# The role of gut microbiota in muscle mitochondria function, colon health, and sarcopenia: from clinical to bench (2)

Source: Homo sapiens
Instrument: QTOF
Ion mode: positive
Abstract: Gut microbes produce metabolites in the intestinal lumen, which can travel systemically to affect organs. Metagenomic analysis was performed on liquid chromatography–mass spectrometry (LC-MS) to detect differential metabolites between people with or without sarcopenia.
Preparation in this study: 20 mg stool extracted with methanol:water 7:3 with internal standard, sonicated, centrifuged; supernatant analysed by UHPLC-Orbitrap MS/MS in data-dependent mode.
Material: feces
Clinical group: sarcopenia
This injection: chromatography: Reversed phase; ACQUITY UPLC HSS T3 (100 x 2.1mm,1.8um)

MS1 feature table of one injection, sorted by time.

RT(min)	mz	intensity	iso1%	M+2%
10.46	223.2	4.7e2	-	-
10.46	385.3	3.1e2	-	-
10.46	181.1	3.0e2	-	-
10.48	550.3	1.8e3	40	-
10.48	479.3	8.9e2	-	-
10.48	421.3	9.5e2	-	-
10.48	205.1	5.6e2	-	-
10.48	439.3	4.7e2	-	-
10.48	229.1	2.8e2	-	-
10.49	358.3	4.8e2	-	-
10.49	461.4	3.8e2	-	-
10.49	279.2	3.4e2	-	-
10.50	459.3	5.7e2	-	-
10.50	370.3	5.5e2	-	-
10.50	352.3	5.1e2	-	-
10.51	372.3	6.5e2	-	-
10.51	297.2	3.0e2	-	-
10.53	746.6	5.0e2	-	-
10.53	295.2	2.9e2	-	-
10.53	703.5	3.9e2	-	-
10.54	433.3	6.5e2	-	-
10.54	336.3	4.6e2	-	-
10.54	429.3	4.1e2	-	-
10.55	377.3	6.0e2	-	-
10.55	455.3	5.4e2	-	-
10.55	463.3	3.2e2	-	-
10.56	658.5	1.8e3	-	-
10.57	702.5	8.6e2	-	-
10.57	383.4	6.0e2	-	-
10.57	427.3	4.8e2	-	-
10.57	479.3	3.7e2	-	-
10.58	403.2	7.6e2	-	-
10.58	402.2	3.7e2	-	-
10.59	663.5	4.8e2	-	-
10.60	659.5	6.9e2	-	-
10.62	374.3	4.0e2	-	-
10.63	615.5	9.0e2	-	-
10.63	163.1	2.8e2	-	-
10.63	297.2	2.6e2	-	-
10.64	618.4	4.7e2	-	-
10.65	606.3	9.7e2	-	-
10.65	619.4	7.3e2	40	-
10.65	528.4	2.5e2	-	-
10.66	326.3	1.6e3	-	-
10.67	159.0	3.2e2	-	-
10.68	575.4	8.6e2	-	-
10.68	532.4	3.6e2	-	-
10.69	327.2	3.6e2	-	-
10.70	661.3	3.1e2	-	-
10.71	531.4	1.4e3	-	-
10.72	400.3	6.1e2	-	-
10.73	660.3	6.6e2	-	-
10.73	439.4	1.1e3	-	-
10.73	163.1	3.1e2	-	-
10.73	207.2	2.9e2	-	-
10.74	151.1	5.5e2	-	-
10.75	283.2	4.7e2	-	-
10.76	560.4	1.4e3	28	-
10.76	239.1	6.1e2	-	-
10.77	399.3	1.7e3	-	-
10.78	350.3	8.2e2	-	-
10.78	377.3	6.3e2	-	-
10.78	600.5	3.8e2	-	-
10.79	355.3	7.3e2	-	-
10.79	89.1	5.5e2	-	-
10.79	195.1	5.3e2	-	-
10.80	159.0	3.3e2	-	-
10.80	228.1	3.1e2	-	-
10.82	415.3	6.8e2	-	-
10.83	372.3	3.8e2	-	-
10.84	256.3	1.9e3	20	-
10.84	362.3	3.8e2	-	-
10.85	551.3	7.9e2	-	-
10.86	457.3	4.1e2	-	-
10.90	159.0	3.2e2	-	-
10.93	439.4	3.1e2	-	-
10.93	548.3	1.0e3	34	-
10.93	322.3	5.2e2	-	-
10.94	597.4	4.4e2	-	-
10.95	575.5	5.0e2	-	-
10.95	279.2	4.8e2	-	-
10.96	281.2	3.1e2	-	-
10.97	617.5	3.5e2	-	-
10.98	637.3	1.0e3	-	-
10.98	659.3	7.4e2	-	-
10.98	413.4	2.5e2	-	-
10.99	557.5	2.8e2	-	-
11.01	443.3	1.4e3	-	-
11.01	501.4	3.5e2	-	-
11.02	427.4	3.9e2	-	-
11.02	445.4	3.9e2	-	-
11.03	600.4	1.3e3	38	-
11.03	615.5	3.0e2	-	-
11.03	159.0	3.0e2	-	-
11.03	599.4	2.9e2	-	-
11.04	353.3	5.8e2	-	-
11.04	548.2	5.1e2	-	-
11.04	549.2	3.9e2	-	-
11.05	479.3	4.4e2	-	-
11.07	499.3	1.9e3	33	-
11.07	716.5	3.9e2	-	-
11.08	575.5	3.4e2	-	-
11.08	483.4	3.2e2	-	-
11.08	673.5	2.7e2	-	-
11.09	571.5	2.9e2	-	-
11.11	628.5	1.2e3	-	-
11.11	513.3	6.7e2	-	-
11.11	535.3	5.3e2	-	-
11.11	702.5	2.5e2	-	-
11.12	347.3	9.0e2	-	-
11.13	441.3	2.5e2	-	-
11.14	585.5	5.4e2	-	-
11.14	364.3	3.7e2	-	-
11.14	550.3	3.6e2	-	-
11.14	205.1	2.9e2	-	-
11.15	629.5	4.5e2	-	-
11.15	551.3	4.2e2	-	-
11.15	386.4	3.9e2	-	-
11.16	672.5	7.3e2	-	-
11.19	441.4	3.6e2	-	-
11.20	589.4	3.5e2	-	-
11.20	600.5	3.4e2	-	-
11.22	584.5	1.7e3	-	-
11.22	408.4	1.4e3	-	-
11.22	195.1	5.4e2	-	-
11.22	151.1	4.9e2	-	-
11.22	391.3	3.3e2	-	-
11.22	536.3	6.7e2	-	-
11.23	417.3	9.1e2	31	-
11.23	87.0	6.6e2	-	-
11.23	502.4	3.0e2	-	-
11.24	89.1	3.9e2	-	-
11.24	483.4	3.0e2	-	-
11.25	453.4	5.7e2	-	-
11.26	545.4	5.1e2	-	-
11.27	497.4	6.5e2	-	-
11.27	458.4	4.0e2	-	-
11.27	391.3	2.6e2	-	-
11.27	348.3	8.0e2	-	-
11.28	501.4	8.7e2	-	-
11.28	108.0	3.6e2	-	-
11.30	457.3	1.6e3	-	-
11.30	441.3	3.2e2	-	-
11.31	413.3	1.0e3	-	-
11.31	409.4	4.6e2	-	-
11.32	239.1	3.9e2	-	-
11.33	429.3	7.1e2	-	-
11.33	364.3	4.5e2	-	-
11.37	505.4	2.9e2	-	-
11.37	565.3	3.7e2	-	-
11.39	227.1	1.6e3	-	-
11.39	399.3	3.6e2	-	-
11.40	185.1	1.1e3	-	-
11.42	205.1	3.3e2	-	-
11.42	159.0	3.2e2	-	-
11.43	591.3	4.1e2	-	-
11.45	415.3	7.6e2	-	-
11.47	593.3	1.7e3	35	-
11.47	328.3	9.8e2	-	-
11.47	592.3	6.3e2	-	-
11.47	658.5	3.1e2	-	-
11.50	447.3	6.7e2	-	-
11.50	108.0	3.9e2	-	-
11.53	529.9	3.5e2	-	-
11.53	205.1	3.3e2	-	-
11.54	165.1	1.4e3	-	-
11.54	425.3	1.0e3	-	-
11.56	417.3	3.9e2	-	-
11.56	226.2	3.5e2	-	-
11.56	664.5	2.5e2	-	-
11.57	228.2	4.4e2	-	-
11.57	501.4	3.1e2	-	-
11.59	455.3	7.8e2	-	-
11.59	663.5	5.2e2	-	-
11.62	185.1	9.5e2	-	-
11.64	108.0	3.6e2	-	-
11.65	227.1	1.6e3	-	-
11.67	395.3	8.9e2	-	-
11.70	165.1	3.1e2	-	-
11.71	383.3	7.7e2	-	-
11.72	399.3	3.0e2	-	-
11.73	619.5	3.6e2	-	-
11.73	617.5	3.2e2	-	-
11.75	455.3	4.7e2	-	-
11.76	429.3	9.7e2	-	-
11.76	469.3	9.7e2	35	-
11.76	584.5	2.7e2	-	-
11.77	452.4	3.3e2	-	-
11.81	556.4	3.5e2	-	-
11.84	658.5	2.7e2	-	-
11.88	87.0	3.3e2	-	-
11.88	399.3	2.8e2	-	-
11.91	429.3	4.1e2	-	-
11.93	284.3	3.5e2	-	-
12.03	529.9	1.2e3	-	-
12.03	570.9	6.4e2	-	-
12.04	101.1	3.7e2	-	-
12.05	130.2	6.7e2	-	-
12.05	413.3	3.0e2	-	-
12.06	159.0	3.9e2	-	-
12.06	108.0	1.5e3	-	-
12.06	531.4	2.9e2	-	-
12.07	80.9	9.3e2	-	-
12.07	399.3	2.8e2	-	-
12.08	272.0	7.8e2	-	-
12.08	245.0	7.1e2	-	-
12.10	531.0	1.4e3	-	-
12.10	203.0	1.3e3	-	-
12.12	247.0	1.6e3	-	-
12.12	279.0	8.0e2	-	-
12.14	282.0	1.3e3	-	-
12.14	83.0	9.5e2	-	-
12.14	457.3	7.3e2	-	-
12.14	436.9	5.8e2	-	-
12.14	141.0	3.7e2	-	-
12.15	399.0	1.8e3	34	-
12.15	579.0	7.6e2	-	-
12.15	343.0	4.0e2	-	-
12.15	557.0	9.5e2	-	-
12.15	354.9	7.8e2	-	-
12.16	261.0	1.4e3	-	-
12.16	159.0	1.4e3	-	-
12.16	315.0	1.3e3	-	-
12.16	654.9	1.2e3	-	-
12.16	418.9	8.0e2	-	-
12.16	512.9	4.6e2	-	-
12.17	730.9	1.4e3	-	-
12.17	276.9	1.2e3	-	-
12.17	187.1	7.3e2	-	-
12.17	590.9	6.8e2	-	-
12.17	103.0	6.8e2	-	-
12.17	434.9	6.0e2	-	-
12.17	316.0	5.6e2	-	-
12.17	812.9	4.0e2	-	-
12.17	576.9	3.6e2	-	-
12.18	175.0	5.7e2	-	-
12.19	199.0	6.5e2	-	-
12.19	532.9	3.4e2	-	-
12.20	160.0	1.3e3	-	-
12.20	356.9	7.9e2	-	-
12.20	374.9	5.9e2	-	-
12.20	333.0	3.3e2	-	-
12.21	358.9	2.8e2	-	-
12.24	381.3	5.0e2	-	-
12.25	159.0	9.4e2	-	-
12.27	216.9	4.1e2	-	-
12.28	345.0	6.8e2	-	-
12.28	130.2	4.0e2	-	-
12.29	503.0	3.4e2	-	-
12.30	141.0	2.8e2	-	-
12.31	456.9	3.1e2	-	-
12.32	105.0	1.2e3	-	-
12.34	159.0	7.9e2	-	-
12.35	272.9	3.7e2	-	-
12.40	227.1	1.3e3	-	-
12.40	80.9	4.9e2	-	-
12.40	74.9	6.8e2	-	-
12.42	87.0	8.7e2	-	-
12.42	205.1	4.6e2	-	-
12.43	107.1	4.9e2	-	-
12.45	163.1	1.4e3	-	-
12.45	89.1	5.0e2	-	-
12.49	257.0	1.8e3	-	-
12.49	339.0	5.1e2	-	-
12.49	263.0	4.9e2	-	-
12.49	259.9	3.5e2	-	-
12.50	105.0	7.6e2	-	-
12.50	159.0	7.1e2	-	-
12.50	181.0	1.5e3	-	-
12.51	272.9	2.9e2	-	-
12.54	103.0	3.2e2	-	-
12.60	160.0	3.7e2	-	-
12.60	116.0	3.5e2	-	-
12.60	80.9	2.7e2	-	-
12.61	159.0	7.6e2	-	-
12.61	86.1	4.3e2	-	-
12.62	108.0	4.7e2	-	-
12.62	74.9	3.2e2	-	-
12.63	83.0	3.5e2	-	-
12.64	159.0	7.0e2	-	-
12.64	72.0	4.0e2	-	-
12.64	143.0	1.3e3	-	-
12.64	175.0	4.1e2	-	-
12.65	160.0	4.4e2	-	-
12.67	232.0	2.6e2	-	-
12.80	71.0	4.2e2	-	-
12.84	219.0	5.1e2	-	-
12.84	100.0	3.1e2	-	-
12.84	195.0	3.9e2	-	-
12.84	160.0	2.9e2	-	-
12.88	87.9	5.8e2	-	-
12.89	159.0	5.0e2	-	-
12.89	145.0	8.8e2	-	-
12.90	86.1	3.2e2	-	-
12.91	71.9	3.2e2	-	-
12.92	90.9	3.2e2	-	-
12.93	159.0	5.9e2	-	-
12.95	143.0	8.3e2	-	-
12.96	81.9	3.4e2	-	-
12.97	159.0	1.0e3	-	-
12.97	72.0	3.4e2	-	-
12.99	116.4	5.1e2	-	-
13.00	141.0	2.9e2	-	-
13.01	143.0	9.4e2	-	-
13.04	87.9	5.3e2	-	-
13.04	99.9	5.3e2	-	-
13.04	90.9	4.0e2	-	-
13.04	81.9	3.6e2	-	-
13.05	114.0	1.1e3	-	-
13.06	100.1	2.9e2	-	-
13.08	97.0	3.3e2	-	-
13.10	114.0	9.1e2	-	-
13.11	105.0	3.0e2	-	-
13.13	141.0	4.7e2	-	-
13.13	86.0	3.1e2	-	-
13.15	350.9	3.0e2	-	-
13.19	72.0	4.7e2	-	-
13.19	127.0	2.9e2	-	-
13.19	100.1	2.9e2	-	-
13.23	101.0	4.2e2	-	-
13.23	114.0	9.5e2	-	-
13.25	100.0	8.4e2	-	-
13.26	194.0	2.3e2	-	-
13.27	143.0	1.1e3	-	-
13.28	101.0	3.0e2	-	-
13.28	125.0	5.3e2	-	-
13.28	90.9	3.6e2	-	-
13.28	206.0	3.4e2	-	-
13.28	350.9	3.0e2	-	-
13.28	171.0	2.9e2	-	-
13.29	114.0	1.1e3	-	-
13.30	234.9	3.3e2	-	-
13.31	105.0	5.7e2	-	-
13.32	131.0	3.9e2	-	-
13.33	149.0	2.4e2	-	-
13.33	126.0	4.1e2	-	-
13.33	86.1	3.7e2	-	-
13.33	61.5	3.7e2	-	-
13.36	127.0	2.7e2	-	-
13.37	81.0	3.0e2	-	-
13.38	83.0	1.1e3	-	-
13.38	72.0	5.7e2	-	-
13.41	72.0	5.7e2	-	-
13.43	105.0	6.4e2	-	-
13.43	146.0	3.1e2	-	-
13.44	118.9	2.8e2	-	-
13.45	100.1	4.1e2	-	-
13.45	116.9	3.4e2	-	-
13.46	71.9	6.1e2	-	-
13.46	132.0	3.9e2	-	-
13.47	105.0	8.1e2	-	-
13.48	171.0	3.6e2	-	-
13.51	90.9	3.4e2	-	-
13.51	81.0	2.3e2	-	-
13.53	149.0	3.1e2	-	-
13.53	72.0	7.9e2	-	-
13.54	127.0	3.5e2	-	-
13.55	143.0	1.5e3	-	-
13.56	114.0	1.0e3	-	-
13.57	91.0	3.8e2	-	-
13.58	350.9	3.0e2	-	-
13.58	191.0	5.2e2	-	-
13.58	127.0	3.7e2	-	-
13.58	288.9	3.5e2	-	-
13.58	130.0	2.7e2	-	-
13.58	86.0	2.6e2	-	-
13.60	187.1	1.6e3	-	-
13.60	114.0	1.1e3	-	-
13.60	57.0	4.3e2	-	-
13.60	116.9	3.4e2	-	-
13.61	105.0	7.3e2	-	-
13.61	184.0	3.1e2	-	-
13.62	234.9	3.5e2	-	-
13.63	100.0	1.2e3	-	-
13.63	144.0	2.8e2	-	-
13.65	91.0	3.4e2	-	-
13.65	171.0	3.0e2	-	-
13.65	118.9	2.8e2	-	-
13.66	83.0	1.3e3	-	-
13.66	303.9	2.7e2	-	-
13.67	86.0	4.0e2	-	-
13.67	55.0	2.7e2	-	-
13.68	217.0	4.0e2	-	-
13.68	100.1	3.8e2	-	-
13.69	55.9	2.7e2	-	-
13.72	87.9	4.1e2	-	-
13.72	127.0	3.3e2	-	-
13.73	234.9	3.1e2	-	-
13.73	114.0	1.0e3	-	-
13.73	184.0	4.0e2	-	-
13.73	241.0	2.8e2	-	-
13.74	91.0	3.2e2	-	-
13.77	107.1	2.7e2	-	-
13.77	161.0	3.1e2	-	-
13.77	538.9	2.7e2	-	-
13.78	86.0	2.9e2	-	-
13.79	101.0	3.5e2	-	-
13.83	86.0	2.9e2	-	-
13.86	87.9	3.6e2	-	-
13.86	116.9	3.3e2	-	-
13.87	234.9	2.9e2	-	-
13.88	114.0	9.1e2	-	-
13.91	81.0	2.9e2	-	-
13.92	194.0	2.5e2	-	-
